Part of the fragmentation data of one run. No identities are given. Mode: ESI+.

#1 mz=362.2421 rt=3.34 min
362.242:999 344.229:16

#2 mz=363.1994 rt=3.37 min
363.199:999 203.036:23

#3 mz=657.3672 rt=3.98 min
657.367:999

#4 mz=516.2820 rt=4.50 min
516.283:999 513.273:92 144.077:105 133.086:46

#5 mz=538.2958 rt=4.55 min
538.296:999 535.291:125 166.089:89 144.077:88 133.086:95

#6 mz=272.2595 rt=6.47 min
272.259:999 104.071:184

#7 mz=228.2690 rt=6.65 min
228.269:999 212.235:54

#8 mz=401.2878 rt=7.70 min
401.287:944 399.177:38 298.300:50 297.298:306 296.295:999 281.245:17 239.237:12 123.119:11

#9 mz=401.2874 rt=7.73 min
401.287:611 399.307:19 399.179:44 298.300:51 297.297:264 296.295:999 281.250:25 142.937:16

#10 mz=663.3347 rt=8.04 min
663.336:999 661.451:28 661.390:43 543.391:50

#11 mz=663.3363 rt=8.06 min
663.337:999 661.397:43 563.406:12 562.401:29 561.401:12 544.388:22 543.383:71

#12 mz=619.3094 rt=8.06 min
619.308:999 617.379:67 500.365:53 499.359:87

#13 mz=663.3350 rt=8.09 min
663.335:999 661.398:185 543.388:92

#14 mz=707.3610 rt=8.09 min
707.364:999 705.418:66 607.441:61 607.421:46 606.425:44 605.420:39 587.416:32 133.086:46

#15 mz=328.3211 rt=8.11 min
328.320:999 104.071:109

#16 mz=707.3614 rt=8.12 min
707.361:999 705.430:50 607.439:72 605.428:40 587.420:38 177.111:46

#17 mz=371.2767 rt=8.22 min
371.278:551 369.295:53 354.335:163 313.271:58 311.312:213 310.311:999 284.265:185 283.262:779 163.028:56

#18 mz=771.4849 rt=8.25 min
771.487:999

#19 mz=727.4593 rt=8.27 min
727.458:999

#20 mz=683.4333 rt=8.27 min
683.433:999 331.172:17

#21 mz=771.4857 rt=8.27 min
771.484:999

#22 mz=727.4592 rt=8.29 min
727.458:999 133.088:12

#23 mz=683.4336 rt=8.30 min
683.433:999

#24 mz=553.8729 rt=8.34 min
552.357:422 551.356:999 467.250:15 466.244:25 465.238:30 463.244:15 419.224:19 377.214:26 333.192:22 289.160:23 287.147:22 199.093:23 188.102:27 178.118:16 177.112:36 166.091:29 156.075:15 155.068:16 144.076:31 133.086:47 127.039:13 122.060:19

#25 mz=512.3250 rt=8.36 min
512.325:999 510.329:16 509.816:33 509.327:59 463.255:21 435.234:16 433.249:18 421.235:18 419.225:14 415.272:16 399.269:14 391.214:13 385.260:16 377.213:35 375.193:14 334.189:22 333.187:49 331.173:14 289.163:31 287.151:24 221.142:15 177.113:54 166.090:34 144.076:35 133.085:68 102.068:14

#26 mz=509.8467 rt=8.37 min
508.332:369 507.329:999 463.257:22 422.222:27 421.222:25 419.229:21 385.262:18 377.214:40 375.198:22 333.188:55 289.161:52 221.140:25 200.102:21 188.104:29 177.112:92 171.062:25 169.194:21 166.089:22 144.076:87 142.061:19 133.086:70 127.038:18

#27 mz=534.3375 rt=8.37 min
534.338:999 531.830:62 531.383:44 531.335:61 419.237:48 333.188:70 289.162:65 177.111:41 144.076:78 133.086:61

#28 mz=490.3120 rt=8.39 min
490.311:999 488.304:16 487.806:39 487.361:12 487.305:43 481.262:17 463.250:14 421.246:13 399.268:16 385.259:11 378.214:11 377.216:47 375.196:24 347.168:14 334.196:20 333.188:55 289.164:24 177.113:53 169.195:12 166.089:14 144.077:34 133.085:29

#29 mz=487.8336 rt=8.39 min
481.257:273 463.242:233 419.224:220 385.257:179 378.212:233 377.216:656 375.196:257 334.192:182 333.189:627 331.165:227 289.163:722 247.207:229 221.137:232 188.103:366 177.113:999 166.089:170 144.077:417 133.087:970 121.066:211

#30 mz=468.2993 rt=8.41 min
468.298:999 466.290:28 465.793:43 465.305:47 419.217:29 378.225:16 377.216:49 375.201:22 334.189:24 333.188:35 331.176:15 289.162:36 261.127:21 233.070:20 221.140:23 178.112:17 177.113:49 166.090:30 144.077:27 133.086:82

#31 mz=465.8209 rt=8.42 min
464.307:476 463.303:999 437.230:11 399.264:12 378.193:17 377.200:40 375.199:11 338.163:21 337.162:33 333.190:37 289.160:14 221.139:14 215.089:17 199.093:16 188.105:26 186.090:12 177.112:29 156.073:12 144.078:37 133.087:49 127.035:16

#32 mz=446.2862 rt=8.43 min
446.286:999 444.341:34 443.780:37 443.280:19 437.236:32 421.233:21 419.236:27 399.271:30 377.215:23 334.200:26 333.190:47 331.179:20 289.157:20 221.134:25 177.112:31 144.076:24 133.087:42

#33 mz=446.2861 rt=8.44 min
446.285:999 444.340:67 444.280:38 443.780:43 443.334:131 443.284:75 437.235:44 377.217:83 334.186:38 177.113:65 144.076:79 133.086:68

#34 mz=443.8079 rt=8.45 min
333.187:671 289.162:830 265.163:521 177.111:849 166.088:666 144.077:521 133.087:999 121.066:511

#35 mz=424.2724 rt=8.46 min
424.271:667 422.267:61 421.758:69 383.177:73 377.220:62 324.326:999 133.087:62

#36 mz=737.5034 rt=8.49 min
737.503:999

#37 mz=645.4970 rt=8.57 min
645.498:152 628.465:60 627.464:205 459.281:128 309.192:74 301.275:125 265.168:70 257.247:185 221.139:172 213.221:142 178.115:112 177.111:755 175.097:133 169.195:104 134.090:120 133.085:999 127.152:68 117.092:79

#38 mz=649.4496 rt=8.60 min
649.449:999 133.085:12

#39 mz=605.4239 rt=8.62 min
605.423:999 305.251:10

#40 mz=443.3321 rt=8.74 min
443.331:999 441.313:43 385.297:77 310.280:61 309.278:229

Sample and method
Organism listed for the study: Homo sapiens
MS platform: maXis
Run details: health: asthma; material: child mattress dust
Study: Mattress Dust
